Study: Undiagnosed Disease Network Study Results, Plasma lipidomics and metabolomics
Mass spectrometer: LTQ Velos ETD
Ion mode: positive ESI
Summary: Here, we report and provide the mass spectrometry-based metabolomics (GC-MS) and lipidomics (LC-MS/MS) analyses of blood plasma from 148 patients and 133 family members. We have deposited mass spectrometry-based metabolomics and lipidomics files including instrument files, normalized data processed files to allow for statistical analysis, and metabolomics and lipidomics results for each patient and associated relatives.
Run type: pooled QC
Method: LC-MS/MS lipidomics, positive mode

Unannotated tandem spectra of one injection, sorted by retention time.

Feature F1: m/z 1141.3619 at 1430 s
#1 1132.4851: 342
#2 1123.8149: 698
#3 1122.8212: 735
#4 1080.8553: 1000
#5 1059.7190: 374
#6 1035.8143: 340
#7 1011.6762: 343
#8 940.8630: 331
#9 926.8969: 228
#10 900.6198: 292
#11 842.6564: 310
#12 837.7117: 283
#13 821.7709: 329
#14 764.5410: 331
#15 717.7944: 216
#16 698.7668: 302
#17 661.3658: 234
#18 422.4479: 275

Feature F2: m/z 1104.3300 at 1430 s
#1 311.0980: 46
#2 240.0778: 52
#3 239.0759: 342
#4 238.0798: 360
#5 237.0793: 1000
#6 223.0644: 76
#7 207.0678: 35
#8 163.0602: 51

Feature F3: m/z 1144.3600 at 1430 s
#1 1126.8269: 161
#2 1084.5245: 102
#3 1056.2354: 68
#4 1008.8759: 49
#5 997.2793: 101
#6 958.5294: 51
#7 911.9384: 42
#8 832.8585: 66
#9 830.4753: 47
#10 824.6879: 677
#11 823.7016: 1000
#12 781.5173: 41
#13 780.8674: 78
#14 765.9769: 90
#15 764.6329: 96
#16 724.4797: 54
#17 695.7941: 52
#18 533.5471: 36

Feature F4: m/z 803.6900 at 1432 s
#1 785.6934: 148
#2 784.6906: 84
#3 186.0650: 51
#4 185.0214: 200
#5 184.0300: 1000

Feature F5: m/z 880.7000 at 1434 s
#1 821.5661: 54
#2 820.5211: 44
#3 697.6376: 35
#4 593.5269: 32
#5 186.0847: 81
#6 185.0384: 262
#7 184.0060: 1000

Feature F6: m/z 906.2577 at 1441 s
#1 429.0884: 300
#2 415.0362: 199
#3 400.9844: 213
#4 359.0285: 534
#5 355.0697: 1000
#6 344.9774: 65
#7 341.0176: 804
#8 299.0616: 377
#9 285.0097: 264
#10 281.0511: 521
#11 266.9991: 163
#12 239.0950: 199
#13 225.0428: 398
#14 221.0843: 738
#15 207.0324: 129
#16 184.0732: 310
#17 149.0448: 428
#18 147.0654: 132

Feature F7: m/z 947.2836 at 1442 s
#1 928.7308: 484
#2 912.6750: 334
#3 911.8602: 1000
#4 905.2615: 320
#5 889.8007: 639
#6 888.2773: 527
#7 886.7729: 418
#8 867.9224: 310
#9 864.7516: 249
#10 861.9050: 266
#11 845.9161: 280
#12 823.6889: 256
#13 799.6461: 430
#14 757.0547: 308
#15 751.0915: 310
#16 669.6885: 308
#17 599.4273: 346
#18 403.4379: 309

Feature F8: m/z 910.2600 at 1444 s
#1 431.0860: 337
#2 361.0257: 476
#3 359.0304: 428
#4 358.0681: 318
#5 357.0675: 902
#6 356.0703: 593
#7 355.0695: 630
#8 343.0154: 765
#9 342.0172: 519
#10 341.0173: 498
#11 283.0487: 444
#12 282.0519: 353
#13 281.0510: 460
#14 225.0428: 451
#15 223.0807: 410
#16 222.0845: 383
#17 221.0843: 1000
#18 149.0447: 880

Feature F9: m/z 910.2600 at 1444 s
#1 825.7176: 148
#2 433.0378: 390
#3 432.0797: 502
#4 431.0898: 1000
#5 430.1146: 502
#6 429.0977: 419
#7 359.1501: 135
#8 358.0663: 178
#9 357.0665: 424
#10 356.0471: 219
#11 355.1217: 318
#12 344.1246: 76
#13 343.0169: 301
#14 342.0101: 123
#15 341.1771: 137
#16 283.0807: 125
#17 281.1095: 97
#18 269.1677: 74

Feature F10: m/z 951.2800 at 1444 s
#1 933.7043: 697
#2 932.8292: 248
#3 915.6636: 540
#4 914.6301: 311
#5 913.5833: 191
#6 912.5084: 236
#7 893.8365: 996
#8 892.6105: 325
#9 891.5903: 427
#10 890.7448: 568
#11 888.5520: 223
#12 877.8608: 227
#13 866.6294: 1000
#14 865.8642: 491
#15 857.6553: 336
#16 702.7865: 225
#17 548.4951: 214
#18 309.1671: 206

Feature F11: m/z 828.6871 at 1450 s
#1 810.6721: 95
#2 799.2453: 253
#3 798.5101: 129
#4 769.6297: 55
#5 576.4080: 31
#6 185.0175: 36
#7 183.9857: 1000

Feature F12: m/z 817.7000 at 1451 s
#1 799.5803: 283
#2 185.9990: 92
#3 184.9713: 294
#4 183.9689: 1000

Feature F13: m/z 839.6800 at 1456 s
#1 839.6887: 229
#2 780.6141: 1000
#3 779.6112: 210
#4 656.6219: 741
#5 655.6190: 259
#6 654.6153: 76
#7 146.9817: 67

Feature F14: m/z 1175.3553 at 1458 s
#1 970.1715: 54
#2 811.7293: 57
#3 684.0649: 60
#4 658.3937: 73
#5 589.7914: 57
#6 544.5443: 59
#7 459.3461: 47
#8 430.0645: 57
#9 312.0925: 52
#10 239.0763: 125
#11 238.0795: 203
#12 238.0157: 47
#13 237.0792: 1000
#14 223.0635: 78
#15 212.2509: 45
#16 143.8893: 55
#17 127.0637: 48

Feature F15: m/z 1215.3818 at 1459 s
#1 1197.8934: 753
#2 1184.7220: 923
#3 1183.0935: 523
#4 1167.1461: 659
#5 1155.9814: 901
#6 1150.0571: 164
#7 1130.6744: 372
#8 1105.8654: 296
#9 1031.0525: 576
#10 1023.9492: 1000
#11 975.7910: 566
#12 925.7513: 641
#13 904.5002: 643
#14 897.8336: 400
#15 893.8099: 428
#16 866.8025: 391
#17 785.1060: 186
#18 577.6874: 140

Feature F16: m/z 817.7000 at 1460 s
#1 799.6426: 323
#2 186.0449: 91
#3 185.0174: 263
#4 184.0282: 1000

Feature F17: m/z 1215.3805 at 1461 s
#1 1197.8143: 1000
#2 1196.7804: 227
#3 1177.1323: 332
#4 1171.8937: 454
#5 1164.8259: 253
#6 1154.6488: 341
#7 1140.1810: 220
#8 1131.1589: 211
#9 1085.3248: 334
#10 1064.9354: 218
#11 1038.7882: 492
#12 968.9066: 384
#13 908.4397: 298
#14 898.9683: 183
#15 879.4838: 739
#16 709.1609: 260
#17 681.5580: 300
#18 489.3536: 182

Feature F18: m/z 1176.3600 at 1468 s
#1 1127.0577: 1000
#2 905.0385: 54

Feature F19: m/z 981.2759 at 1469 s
#1 415.0369: 300
#2 361.0259: 241
#3 359.0287: 541
#4 357.0675: 337
#5 356.0706: 298
#6 355.0699: 700
#7 343.0155: 341
#8 342.0175: 372
#9 341.0176: 824
#10 299.0616: 696
#11 285.0094: 271
#12 283.0486: 301
#13 282.0520: 305
#14 281.0510: 1000
#15 225.0428: 595
#16 221.0842: 984
#17 149.0448: 895
#18 147.0655: 305

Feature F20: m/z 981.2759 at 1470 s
#1 416.0372: 290
#2 415.0368: 351
#3 360.0286: 309
#4 359.0284: 514
#5 356.0701: 414
#6 355.0698: 750
#7 342.0178: 452
#8 341.0175: 833
#9 299.0615: 708
#10 285.0095: 284
#11 282.0514: 367
#12 281.0510: 1000
#13 239.0949: 284
#14 225.0428: 523
#15 222.0847: 247
#16 221.0842: 959
#17 149.0447: 816
#18 147.0655: 269

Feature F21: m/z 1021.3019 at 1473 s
#1 1002.9005: 1000
#2 984.5622: 518
#3 975.0991: 355
#4 961.7601: 426
#5 956.0554: 383
#6 945.7811: 206
#7 936.6703: 498
#8 917.9542: 404
#9 902.6812: 206
#10 891.6921: 284
#11 851.6106: 573
#12 838.5375: 485
#13 766.6892: 190
#14 719.6461: 368
#15 711.2004: 358
#16 672.7136: 227
#17 616.7682: 280
#18 592.4506: 280

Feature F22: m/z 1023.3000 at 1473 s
#1 1005.7690: 1000
#2 1004.7123: 303
#3 994.7268: 607
#4 986.3818: 129
#5 985.6714: 97
#6 963.9415: 174
#7 962.9751: 106
#8 938.8496: 148
#9 937.3835: 253
#10 907.8380: 520
#11 833.5687: 129
#12 806.9069: 125
#13 577.2498: 524
#14 574.3199: 170
#15 513.2631: 240
#16 479.1945: 208
#17 443.4543: 145
#18 280.1356: 169

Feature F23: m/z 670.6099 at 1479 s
#1 652.6064: 1000

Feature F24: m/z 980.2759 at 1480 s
#1 429.0887: 281
#2 415.0367: 481
#3 400.9862: 146
#4 359.0284: 691
#5 355.0699: 947
#6 344.9761: 213
#7 341.0178: 970
#8 326.9648: 111
#9 299.0617: 702
#10 285.0091: 287
#11 281.0511: 1000
#12 266.9992: 177
#13 239.0950: 282
#14 225.0429: 525
#15 221.0845: 921
#16 207.0323: 194
#17 149.0449: 806
#18 147.0656: 217

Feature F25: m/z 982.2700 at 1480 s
#1 417.0342: 230
#2 361.0286: 228
#3 360.0287: 319
#4 359.0278: 362
#5 357.0641: 291
#6 355.0704: 490
#7 343.0146: 292
#8 342.0163: 227
#9 341.0176: 668
#10 300.0621: 232
#11 299.0606: 402
#12 283.0481: 207
#13 281.0507: 1000
#14 239.0949: 227
#15 225.0429: 520
#16 221.0839: 727
#17 207.0310: 207
#18 149.0448: 646

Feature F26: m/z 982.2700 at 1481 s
#1 965.3423: 170
#2 963.8339: 159
#3 505.0791: 539
#4 504.0551: 488
#5 503.1049: 479
#6 431.0622: 710
#7 430.0416: 528
#8 429.0251: 1000
#9 357.0929: 289
#10 356.1720: 218
#11 355.0215: 567
#12 343.0688: 148
#13 340.9196: 430
#14 299.0990: 160
#15 283.0582: 376
#16 281.9858: 212
#17 281.0308: 685
#18 266.9915: 157

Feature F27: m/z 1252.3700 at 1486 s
#1 1223.0879: 68
#2 955.7502: 79
#3 850.1315: 69
#4 773.0748: 78
#5 739.1277: 68
#6 695.0667: 71
#7 634.4114: 67
#8 494.7332: 78
#9 491.6634: 81
#10 441.3748: 77
#11 289.2626: 67
#12 239.0753: 323
#13 238.9517: 77
#14 238.0799: 323
#15 237.0796: 1000
#16 189.1590: 66
#17 158.1491: 71
#18 119.0454: 69

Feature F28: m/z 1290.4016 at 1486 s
#1 1273.1608: 474
#2 1271.9773: 659
#3 1259.0647: 578
#4 1240.5413: 602
#5 1204.9298: 631
#6 1183.9551: 464
#7 1173.9491: 1000
#8 1147.4735: 329
#9 1076.9425: 662
#10 1073.4707: 767
#11 1041.4685: 478
#12 937.5905: 795
#13 927.7319: 425
#14 908.7457: 393
#15 869.8737: 509
#16 849.6042: 515
#17 847.4456: 313
#18 349.1687: 320

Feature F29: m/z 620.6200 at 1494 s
#1 602.6205: 155
#2 601.6107: 67
#3 355.3762: 39
#4 354.3727: 83
#5 284.2854: 40
#6 283.2821: 270
#7 282.2789: 239
#8 269.2665: 37
#9 268.2630: 34
#10 266.2759: 194
#11 265.2718: 1000
#12 264.2685: 912
#13 253.2718: 118
#14 252.2700: 100
#15 251.2563: 159
#16 250.2529: 162

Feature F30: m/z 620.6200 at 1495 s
#1 602.5327: 1000
#2 601.5468: 856
#3 590.5399: 126
#4 589.5624: 133
#5 355.3042: 49
#6 354.3065: 49
#7 284.2069: 30
#8 283.2048: 68
#9 282.1994: 57
#10 266.1832: 196
#11 265.1831: 528
#12 264.2029: 500
#13 252.1899: 32
#14 251.1740: 88
#15 250.1774: 88

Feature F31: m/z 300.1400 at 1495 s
#1 290.0177: 67
#2 283.1453: 1000
#3 282.2309: 855
#4 272.1811: 134
#5 264.1279: 169
#6 256.2786: 59
#7 254.3147: 103
#8 247.2260: 88
#9 241.1453: 77
#10 240.0252: 93
#11 212.0837: 256
#12 210.2151: 61
#13 167.9890: 160
#14 123.1605: 73
#15 114.0580: 47
#16 110.9843: 126
#17 101.0635: 62
#18 78.9748: 75

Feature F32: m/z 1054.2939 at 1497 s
#1 429.0885: 125
#2 415.0366: 367
#3 400.9841: 218
#4 359.0284: 448
#5 355.0697: 1000
#6 344.9759: 151
#7 341.0173: 647
#8 326.9655: 130
#9 299.0614: 598
#10 285.0096: 322
#11 281.0509: 875
#12 266.9987: 235
#13 239.0948: 229
#14 225.0428: 474
#15 221.0842: 853
#16 207.0321: 179
#17 149.0447: 620
#18 147.0656: 181

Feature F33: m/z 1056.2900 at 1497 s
#1 415.0362: 267
#2 359.0284: 438
#3 357.0675: 359
#4 356.0703: 373
#5 355.0698: 876
#6 342.0175: 264
#7 341.0174: 602
#8 299.0615: 575
#9 285.0096: 363
#10 283.0483: 215
#11 282.0515: 274
#12 281.0511: 955
#13 266.9985: 224
#14 239.0949: 291
#15 225.0428: 601
#16 221.0842: 1000
#17 149.0447: 862
#18 147.0654: 270

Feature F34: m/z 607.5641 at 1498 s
#1 607.5560: 1000
#2 589.6053: 18
#3 551.2627: 123
#4 495.3250: 20
#5 341.3013: 13
#6 325.2735: 29
#7 323.3593: 27
#8 267.2175: 428
#9 249.2352: 108
#10 193.1506: 21
#11 179.2215: 17
#12 165.0942: 26
#13 151.0717: 34
#14 137.0557: 47

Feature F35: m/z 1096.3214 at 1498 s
#1 1080.5101: 295
#2 1079.7672: 866
#3 1078.7424: 1000
#4 1067.4001: 204
#5 1061.7294: 173
#6 1060.7269: 136
#7 1039.9294: 127
#8 1038.8962: 337
#9 1037.9673: 339
#10 1037.0363: 375
#11 1034.8922: 200
#12 1012.7443: 276
#13 1007.8840: 124
#14 996.9732: 131
#15 964.7069: 131
#16 909.9454: 171
#17 866.0111: 243
#18 852.5710: 204

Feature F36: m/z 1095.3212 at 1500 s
#1 1079.8700: 289
#2 1078.7762: 1000
#3 1077.9901: 831
#4 1075.8910: 322
#5 1060.9279: 156
#6 1060.2383: 134
#7 1058.7334: 187
#8 1052.8638: 291
#9 1038.4305: 188
#10 1037.6740: 165
#11 1035.8029: 218
#12 1022.1224: 244
#13 982.8716: 298
#14 953.9191: 169
#15 900.0129: 123
#16 755.3134: 161
#17 497.2250: 113
#18 461.3036: 252

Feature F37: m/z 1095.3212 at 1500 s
#1 1078.0160: 382
#2 1076.9314: 1000
#3 1075.8478: 319
#4 1075.2087: 931
#5 1035.7883: 256
#6 1034.9305: 418
#7 1034.0475: 374
#8 1011.2532: 314
#9 1010.0342: 651
#10 991.1296: 311
#11 942.1010: 250
#12 813.3884: 737
#13 795.8428: 228
#14 785.9933: 581
#15 751.7044: 243
#16 750.8390: 245
#17 534.1481: 319
#18 464.4302: 239

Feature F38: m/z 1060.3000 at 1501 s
#1 361.0258: 376
#2 358.0673: 370
#3 357.0671: 949
#4 356.0698: 818
#5 355.0707: 427
#6 343.0159: 579
#7 301.0583: 623
#8 299.0608: 438
#9 283.0486: 801
#10 282.0517: 453
#11 281.0516: 821
#12 227.0388: 376
#13 225.0428: 705
#14 223.0809: 755
#15 222.0847: 371
#16 221.0843: 943
#17 151.0416: 501
#18 149.0448: 1000

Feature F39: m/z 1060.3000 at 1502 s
#1 1042.9978: 193
#2 507.1004: 317
#3 506.0349: 299
#4 505.0470: 267
#5 433.0285: 304
#6 432.0038: 368
#7 431.0176: 468
#8 430.0739: 228
#9 358.9778: 450
#10 357.9995: 541
#11 356.9787: 1000
#12 355.9709: 551
#13 354.9572: 470
#14 342.9647: 207
#15 283.9368: 193
#16 282.9728: 368
#17 282.0062: 221
#18 280.9833: 283

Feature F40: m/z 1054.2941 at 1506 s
#1 429.0884: 123
#2 415.0357: 347
#3 400.9838: 212
#4 359.0287: 485
#5 355.0702: 1000
#6 344.9766: 168
#7 341.0177: 630
#8 326.9662: 112
#9 299.0616: 515
#10 285.0096: 349
#11 281.0511: 893
#12 266.9989: 199
#13 239.0951: 237
#14 225.0428: 517
#15 221.0843: 863
#16 207.0323: 174
#17 149.0448: 539
#18 147.0656: 197

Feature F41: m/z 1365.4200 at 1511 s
#1 1348.2632: 344
#2 1346.9426: 539
#3 1329.7632: 345
#4 1328.6184: 572
#5 1324.0426: 344
#6 1308.0334: 308
#7 1306.5312: 300
#8 1305.6167: 617
#9 1304.1619: 1000
#10 1280.4099: 869
#11 1277.4120: 670
#12 1274.4316: 563
#13 1250.8303: 495
#14 1229.8331: 333
#15 1090.0770: 329
#16 1032.1180: 382
#17 841.6543: 362
#18 687.7938: 379

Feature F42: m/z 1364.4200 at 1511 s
#1 1346.9630: 614
#2 1345.9655: 1000
#3 1321.6240: 128
#4 1306.1266: 186
#5 1304.6903: 485
#6 1303.3431: 211
#7 1276.4238: 146
#8 1257.6949: 143
#9 1230.7706: 189
#10 1010.9999: 156
#11 1002.9310: 132
#12 979.9115: 153
#13 935.8839: 136
#14 931.7144: 215
#15 917.5135: 135
#16 867.7916: 204
#17 643.5433: 122
#18 603.5417: 210

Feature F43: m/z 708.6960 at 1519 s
#1 691.5746: 685
#2 690.5020: 969
#3 681.5695: 126
#4 673.6852: 234
#5 672.8397: 269
#6 663.5262: 123
#7 650.6366: 1000
#8 648.4067: 151
#9 632.5581: 814
#10 623.4330: 142
#11 603.5291: 253
#12 575.5787: 128
#13 549.4732: 138
#14 435.3793: 210
#15 411.3541: 337
#16 409.3500: 384
#17 369.0876: 129
#18 341.2266: 349

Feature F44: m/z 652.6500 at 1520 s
#1 634.6492: 1000
#2 616.6364: 71
#3 368.3904: 56
#4 354.3730: 71
#5 316.3209: 34
#6 309.2778: 31
#7 298.3100: 208
#8 284.2943: 150
#9 280.2995: 93
#10 268.3003: 41
#11 266.2846: 59

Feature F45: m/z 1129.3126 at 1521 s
#1 415.0366: 220
#2 361.0261: 198
#3 359.0279: 511
#4 357.0667: 274
#5 356.0699: 337
#6 355.0695: 874
#7 342.0186: 225
#8 341.0172: 672
#9 299.0614: 553
#10 285.0094: 433
#11 281.0510: 840
#12 266.9984: 272
#13 239.0947: 307
#14 225.0427: 584
#15 221.0842: 1000
#16 207.0323: 214
#17 149.0446: 812
#18 147.0654: 270

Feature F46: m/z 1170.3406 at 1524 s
#1 1153.2642: 1000
#2 1142.4784: 372
#3 1112.9421: 108
#4 1110.7709: 229
#5 1096.8160: 116
#6 1095.7601: 414
#7 1055.0104: 251
#8 919.7433: 85
#9 911.3464: 72
#10 837.7773: 342

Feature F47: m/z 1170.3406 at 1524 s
#1 1152.7067: 348
#2 1151.7385: 443
#3 1140.2295: 1000
#4 1136.6888: 96
#5 1135.7673: 217
#6 1110.8074: 300
#7 1109.9901: 663
#8 1105.8682: 136
#9 1082.0414: 196
#10 1077.7285: 116
#11 1066.9506: 193
#12 1056.4139: 176
#13 1055.7274: 135
#14 867.8389: 820
#15 776.6376: 205
#16 769.7806: 110
#17 762.7670: 190
#18 429.3556: 358

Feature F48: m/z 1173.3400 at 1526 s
#1 1156.7903: 705
#2 1155.9929: 274
#3 1154.9241: 1000
#4 1154.1140: 155
#5 1137.9564: 149
#6 1132.8855: 483
#7 1113.5455: 574
#8 1098.9376: 209
#9 1008.2775: 171
#10 961.0947: 129
#11 945.6005: 263
#12 933.7657: 266
#13 916.9313: 132
#14 882.9430: 170
#15 856.7274: 295
#16 783.2449: 145
#17 692.2349: 190
#18 531.4455: 143

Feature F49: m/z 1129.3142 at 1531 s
#1 415.0359: 209
#2 400.9843: 190
#3 359.0280: 619
#4 356.0683: 262
#5 355.0702: 775
#6 342.0192: 230
#7 341.0176: 625
#8 299.0616: 536
#9 285.0098: 446
#10 282.0502: 189
#11 281.0508: 731
#12 239.0951: 186
#13 225.0429: 510
#14 222.0849: 174
#15 221.0843: 1000
#16 207.0320: 242
#17 149.0448: 727
#18 147.0652: 214

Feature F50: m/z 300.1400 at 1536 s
#1 285.2765: 92
#2 283.2089: 1000
#3 273.1304: 75
#4 272.2753: 89
#5 268.0610: 140
#6 265.3008: 313
#7 258.2224: 83
#8 245.0285: 196
#9 242.2770: 83
#10 240.0947: 246
#11 204.9252: 233
#12 176.0873: 203
#13 169.1108: 111
#14 167.8423: 84
#15 156.8916: 120
#16 139.0550: 100
#17 131.0043: 77
#18 71.0998: 73

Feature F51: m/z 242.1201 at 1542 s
#1 225.0420: 295
#2 224.0764: 1000
#3 213.2504: 49
#4 206.0522: 89
#5 205.2504: 44
#6 200.0947: 137
#7 199.1944: 61
#8 195.1832: 84
#9 184.1530: 67
#10 183.1332: 110
#11 182.0446: 722
#12 181.1977: 126
#13 169.0834: 74
#14 158.9734: 46
#15 154.0820: 145
#16 142.0620: 65
#17 138.0835: 75
#18 98.0531: 78

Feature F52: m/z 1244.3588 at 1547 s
#1 1227.8644: 1000
#2 1227.0554: 751
#3 1217.5903: 264
#4 1214.4703: 252
#5 1209.0310: 129
#6 1208.4049: 180
#7 1191.9650: 278
#8 1181.2163: 283
#9 1127.8918: 288
#10 1115.0551: 129
#11 1102.6722: 165
#12 1071.2396: 458
#13 1033.8875: 174
#14 897.7008: 131
#15 896.6906: 147
#16 745.4513: 160
#17 545.3942: 206
#18 429.3375: 215

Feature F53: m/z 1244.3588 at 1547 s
#1 1226.8263: 670
#2 1225.9341: 1000
#3 1211.5540: 101
#4 1210.5598: 143
#5 1206.9313: 275
#6 1188.6025: 233
#7 1123.9176: 111
#8 1112.9810: 92
#9 1088.9526: 90
#10 1064.9084: 294
#11 1037.1096: 104
#12 1030.0703: 122
#13 1002.7036: 121
#14 995.9387: 94
#15 963.7880: 96
#16 945.8980: 93
#17 895.7913: 283
#18 628.6962: 114

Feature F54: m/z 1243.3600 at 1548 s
#1 1226.9175: 45
#2 1225.9784: 694
#3 1224.9973: 1000
#4 1212.8792: 157
#5 1207.1714: 98
#6 1191.6517: 55
#7 1182.9666: 54
#8 1157.9181: 55
#9 1113.1418: 45
#10 1112.0094: 55
#11 1110.9819: 60
#12 1099.9777: 41
#13 951.6440: 50
#14 841.9958: 45
#15 817.7842: 57
#16 809.8792: 58
#17 797.5761: 45
#18 669.8138: 43

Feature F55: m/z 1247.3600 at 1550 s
#1 1230.0115: 491
#2 1229.0779: 1000
#3 1215.8322: 128
#4 1214.8112: 135
#5 1211.5469: 187
#6 1209.3282: 188
#7 1203.8258: 191
#8 1185.4576: 126
#9 1162.3876: 232
#10 1150.2249: 209
#11 1118.2312: 131
#12 1111.4668: 139
#13 1008.6956: 198
#14 1006.4294: 174
#15 968.8974: 219
#16 858.3917: 135
#17 831.4599: 128
#18 786.6320: 164

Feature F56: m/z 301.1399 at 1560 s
#1 283.0600: 354
#2 259.0663: 134
#3 257.1890: 50
#4 255.1548: 173
#5 245.1310: 84
#6 241.2386: 75
#7 240.2749: 1000
#8 223.1640: 50
#9 208.8366: 90
#10 185.0695: 74
#11 184.1860: 71
#12 179.0987: 78
#13 173.0673: 173
#14 170.9700: 72
#15 157.0040: 91
#16 127.1034: 51
#17 99.1085: 303
#18 97.0899: 70

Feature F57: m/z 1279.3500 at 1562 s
#1 506.0880: 135
#2 505.0729: 281
#3 504.1187: 479
#4 503.1285: 410
#5 432.1606: 207
#6 431.1769: 572
#7 430.0749: 606
#8 429.0557: 804
#9 415.2446: 154
#10 358.1503: 123
#11 357.0756: 362
#12 356.0816: 745
#13 355.0388: 1000
#14 343.0829: 188
#15 342.0867: 263
#16 341.0639: 358
#17 282.1096: 173
#18 281.1027: 412

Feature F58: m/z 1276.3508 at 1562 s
#1 429.0884: 103
#2 415.0372: 331
#3 400.9844: 263
#4 359.0286: 585
#5 355.0697: 832
#6 344.9765: 159
#7 341.0175: 767
#8 326.9659: 138
#9 299.0615: 606
#10 285.0099: 407
#11 281.0511: 931
#12 266.9985: 277
#13 239.0950: 275
#14 225.0428: 655
#15 221.0842: 1000
#16 207.0320: 250
#17 149.0448: 747
#18 147.0655: 247

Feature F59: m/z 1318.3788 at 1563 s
#1 1301.4608: 1000
#2 1286.4043: 336
#3 1280.8254: 333
#4 1276.1797: 234
#5 1258.8990: 368
#6 1234.0275: 175
#7 1192.9337: 165
#8 1182.7271: 619
#9 1166.7800: 186
#10 1162.7091: 212
#11 1113.1812: 147
#12 1099.1510: 205
#13 1094.0194: 155
#14 1077.1362: 421
#15 1017.4437: 151
#16 991.5455: 369
#17 852.5975: 206
#18 505.4219: 309

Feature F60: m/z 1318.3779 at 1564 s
#1 1316.6133: 322
#2 1301.9076: 129
#3 1300.9316: 260
#4 1300.0111: 1000
#5 1273.8654: 309
#6 1270.7556: 111
#7 1259.4390: 374
#8 1258.2241: 935
#9 1233.6240: 553
#10 1231.2753: 182
#11 1229.9550: 664
#12 1226.9757: 268
#13 1206.5607: 159
#14 1172.2506: 277
#15 1136.5154: 457
#16 1116.1058: 272
#17 1005.3317: 105
#18 859.8279: 431

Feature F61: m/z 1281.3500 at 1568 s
#1 506.0586: 554
#2 505.0433: 395
#3 504.1064: 335
#4 503.0476: 255
#5 431.9676: 579
#6 431.0876: 738
#7 430.0698: 753
#8 429.0152: 711
#9 359.0488: 312
#10 358.0538: 500
#11 356.9860: 772
#12 355.9948: 758
#13 355.0019: 1000
#14 343.0406: 275
#15 340.9673: 293
#16 326.9125: 353
#17 282.9753: 372
#18 280.9698: 362

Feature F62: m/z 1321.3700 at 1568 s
#1 1303.0411: 1000
#2 1289.7393: 426
#3 1279.2760: 180
#4 1269.8562: 180
#5 1267.4965: 350
#6 1263.9062: 288
#7 1261.9752: 175
#8 1261.2872: 477
#9 1260.1729: 216
#10 1201.0970: 304
#11 1159.7689: 254
#12 1069.4414: 165
#13 1004.6288: 250
#14 972.5795: 234
#15 899.4087: 161
#16 727.6091: 182
#17 540.4107: 277
#18 453.1118: 168

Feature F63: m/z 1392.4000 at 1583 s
#1 1375.0240: 1000
#2 1373.7471: 235
#3 1355.7223: 341
#4 1345.6003: 406
#5 1338.3372: 147
#6 1332.1014: 443
#7 1328.6129: 192
#8 1326.9963: 202
#9 1290.8658: 110
#10 1165.7698: 362
#11 1143.0759: 188
#12 1051.6953: 130
#13 938.6903: 114
#14 924.9402: 202
#15 922.1604: 212
#16 671.6043: 161
#17 627.5093: 188
#18 580.5776: 144

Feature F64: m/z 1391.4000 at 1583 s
#1 1374.6892: 209
#2 1373.9727: 1000
#3 1373.0229: 775
#4 1356.9119: 308
#5 1349.8704: 250
#6 1332.3311: 424
#7 1330.9319: 434
#8 1325.8928: 289
#9 1300.8008: 203
#10 1296.0607: 349
#11 1230.2021: 209
#12 1179.8547: 206
#13 1157.8688: 186
#14 1138.9113: 180
#15 1046.6423: 293
#16 994.2700: 196
#17 965.1990: 214
#18 656.5087: 187

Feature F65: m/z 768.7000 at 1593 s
#1 751.6324: 328
#2 579.4603: 655
#3 578.4750: 380
#4 551.4495: 518
#5 550.4624: 397
#6 525.4275: 159
#7 524.4464: 135
#8 523.4210: 572
#9 522.4138: 442
#10 521.4034: 117
#11 497.3886: 314
#12 496.3725: 333
#13 495.3846: 1000
#14 494.3997: 979
#15 493.3991: 305
#16 469.3676: 681
#17 468.3780: 821
#18 467.3778: 374

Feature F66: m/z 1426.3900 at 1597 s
#1 1408.0043: 64
#2 578.3149: 62
#3 505.0358: 112
#4 504.0247: 204
#5 503.0505: 495
#6 431.0311: 233
#7 429.9443: 451
#8 428.9844: 1000
#9 415.0164: 106
#10 370.0908: 93
#11 369.0063: 64
#12 357.0094: 173
#13 355.9899: 267
#14 355.0549: 624
#15 342.9674: 119
#16 342.0262: 103
#17 340.9691: 562
#18 324.9942: 202

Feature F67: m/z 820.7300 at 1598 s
#1 803.6013: 1000
#2 785.6139: 149
#3 603.4698: 421
#4 602.5169: 263
#5 577.4557: 215
#6 576.4446: 168
#7 575.4457: 455
#8 574.4501: 302
#9 573.4771: 84
#10 549.4172: 383
#11 548.4473: 317
#12 547.4350: 397
#13 546.4116: 285
#14 523.3953: 736
#15 522.4193: 727
#16 521.3958: 527
#17 520.4298: 287
#18 519.4330: 85

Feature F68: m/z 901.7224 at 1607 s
#1 623.4338: 98
#2 622.4238: 101
#3 621.4539: 1000
#4 619.4877: 95
#5 599.4860: 81

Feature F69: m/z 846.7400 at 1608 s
#1 829.6375: 1000
#2 811.6223: 166
#3 603.4882: 58
#4 601.4788: 167
#5 600.4933: 108
#6 577.4565: 59
#7 576.4960: 39
#8 575.4677: 161
#9 574.4617: 135
#10 573.4464: 193
#11 572.4390: 122
#12 571.4262: 38
#13 551.4615: 280
#14 550.4632: 282
#15 549.4612: 244
#16 548.4857: 163
#17 547.4492: 116
#18 546.4352: 79

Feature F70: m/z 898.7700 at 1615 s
#1 881.6877: 1000
#2 880.9122: 150
#3 863.6638: 76
#4 603.4693: 170
#5 602.4750: 166
#6 601.4587: 231
#7 600.4633: 162
#8 599.4349: 183
#9 598.4590: 126
#10 597.3999: 42

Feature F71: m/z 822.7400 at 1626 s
#1 805.6805: 414
#2 605.5131: 187
#3 604.5278: 105
#4 579.5166: 211
#5 578.4979: 163
#6 577.5117: 646
#7 576.5145: 429
#8 575.5013: 114
#9 551.4658: 851
#10 550.4776: 774
#11 549.4810: 1000
#12 548.4807: 679
#13 547.4557: 214
#14 525.4508: 248
#15 524.4573: 264
#16 523.4451: 929
#17 522.4757: 901
#18 521.4962: 320

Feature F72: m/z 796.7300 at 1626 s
#1 779.7605: 224
#2 778.5563: 38
#3 579.5090: 377
#4 578.5178: 275
#5 577.5029: 72
#6 553.5750: 112
#7 552.5710: 92
#8 551.4673: 691
#9 550.4605: 588
#10 549.4958: 145
#11 525.4474: 356
#12 524.4533: 369
#13 523.4576: 1000
#14 522.4727: 907
#15 521.4750: 285
#16 497.4251: 498
#17 496.4315: 613
#18 495.4515: 266

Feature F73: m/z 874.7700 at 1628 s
#1 857.6659: 1000
#2 856.9195: 135
#3 839.6602: 130
#4 603.4713: 587
#5 602.4962: 521
#6 601.4882: 195
#7 600.5202: 43
#8 577.4432: 519
#9 576.4527: 487
#10 575.4619: 708
#11 574.4686: 573
#12 573.4565: 178

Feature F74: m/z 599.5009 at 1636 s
#1 599.4973: 817
#2 581.4532: 248
#3 563.4714: 117
#4 543.4266: 577
#5 525.4033: 449
#6 507.4222: 210
#7 339.2686: 182
#8 337.2451: 399
#9 319.2566: 1000
#10 317.2167: 503
#11 263.2013: 560
#12 261.1972: 149
#13 245.1899: 209
#14 175.0827: 104
#15 163.0779: 114
#16 161.0581: 108
#17 149.0733: 103
#18 135.0380: 94
